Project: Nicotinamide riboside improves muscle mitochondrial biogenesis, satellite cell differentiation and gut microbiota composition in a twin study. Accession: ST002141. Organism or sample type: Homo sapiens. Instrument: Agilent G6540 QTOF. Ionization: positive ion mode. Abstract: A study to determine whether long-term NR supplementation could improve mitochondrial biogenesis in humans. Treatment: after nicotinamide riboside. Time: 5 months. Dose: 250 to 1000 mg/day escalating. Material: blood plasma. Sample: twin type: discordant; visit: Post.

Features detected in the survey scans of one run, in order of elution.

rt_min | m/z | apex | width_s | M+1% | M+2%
0.09 | 300.201 | 5.9e2 | 4 | - | -
0.09 | 107.071 | 4.2e2 | 6 | - | -
0.11 | 208.168 | 4.6e2 | 5 | - | -
0.11 | 318.026 | 4.1e2 | 18 | - | -
0.12 | 229.196 | 6.9e2 | 6 | - | -
0.12 | 440.355 | 5.7e2 | 6 | - | -
0.12 | 343.293 | 4.4e2 | 5 | - | -
0.13 | 472.373 | 5.2e2 | 16 | - | -
0.13 | 216.193 | 4.8e2 | 4 | - | -
0.13 | 185.126 | 4.2e2 | 6 | - | -
0.13 | 350.290 | 4.1e2 | 6 | - | -
0.14 | 234.097 | 6.5e2 | 4 | - | -
0.14 | 255.205 | 4.7e2 | 3 | - | -
0.14 | 484.396 | 4.1e2 | 7 | - | -
0.15 | 251.155 | 6.9e2 | 14 | - | -
0.15 | 352.318 | 5.5e2 | 6 | - | -
0.15 | 152.116 | 4.4e2 | 4 | - | -
0.15 | 283.175 | 4.3e2 | 9 | - | -
0.16 | 243.208 | 9.2e2 | 9 | - | -
0.16 | 347.314 | 7.0e2 | 12 | - | -
0.16 | 440.382 | 6.3e2 | 16 | - | -
0.16 | 225.192 | 3.8e2 | 6 | - | -
0.17 | 372.348 | 4.0e2 | 4 | - | -
0.17 | 126.109 | 3.8e2 | 8 | - | -
0.18 | 210.161 | 7.5e2 | 9 | - | -
0.18 | 280.239 | 5.3e2 | 12 | - | -
0.19 | 372.277 | 5.6e2 | 10 | - | -
0.19 | 206.188 | 5.4e2 | 8 | - | -
0.19 | 112.039 | 4.6e2 | 13 | - | -
0.19 | 514.418 | 4.1e2 | 13 | - | -
0.19 | 141.101 | 4.1e2 | 4 | - | -
0.19 | 185.166 | 3.8e2 | 4 | - | -
0.20 | 406.203 | 5.9e2 | 10 | - | -
0.20 | 665.457 | 5.4e2 | 11 | - | -
0.20 | 183.101 | 4.7e2 | 10 | - | -
0.20 | 169.086 | 4.4e2 | 3 | - | -
0.20 | 133.082 | 4.2e2 | 6 | - | -
0.21 | 294.252 | 5.5e2 | 10 | - | -
0.21 | 288.227 | 5.4e2 | 18 | - | -
0.21 | 349.293 | 4.1e2 | 13 | - | -
